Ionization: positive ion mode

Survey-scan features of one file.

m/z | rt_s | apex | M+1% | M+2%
605.554 | 898 | 3.5e1 | - | -
528.410 | 898 | 1.1e2 | - | -
464.413 | 898 | 7.8e1 | - | -
512.403 | 898 | 6.9e1 | - | -
503.429 | 898 | 5.7e1 | - | -
587.504 | 898 | 5.4e1 | - | -
604.564 | 898 | 5.3e1 | - | -
523.482 | 898 | 5.3e1 | - | -
286.901 | 898 | 3.7e1 | - | -
453.788 | 898 | 3.4e1 | - | -
478.425 | 899 | 9.4e1 | - | -
469.437 | 899 | 6.9e1 | - | -
481.447 | 899 | 6.4e1 | - | -
499.393 | 899 | 5.4e1 | - | -
620.600 | 899 | 5.4e1 | - | -
408.348 | 899 | 5.0e1 | - | -
409.352 | 899 | 4.6e1 | - | -
790.578 | 899 | 4.2e1 | - | -
548.497 | 899 | 1.0e2 | - | -
566.549 | 899 | 6.8e1 | - | -
557.454 | 899 | 5.7e1 | - | -
407.326 | 899 | 4.2e1 | - | -
466.426 | 900 | 1.2e2 | - | -
480.449 | 900 | 1.1e2 | - | -
584.472 | 900 | 6.6e1 | - | -
588.536 | 900 | 6.4e1 | - | -
576.540 | 900 | 6.2e1 | - | -
546.495 | 900 | 6.1e1 | - | -
557.464 | 900 | 5.8e1 | - | -
515.429 | 900 | 4.7e1 | - | -
394.334 | 900 | 4.1e1 | - | -
630.587 | 900 | 3.8e1 | - | -
395.336 | 900 | 3.7e1 | - | -
256.911 | 900 | 3.6e1 | - | -
452.403 | 900 | 1.1e2 | - | -
490.430 | 900 | 8.7e1 | - | -
556.446 | 900 | 8.5e1 | - | -
608.586 | 900 | 6.1e1 | - | -
540.429 | 900 | 5.5e1 | - | -
563.525 | 900 | 5.2e1 | - | -
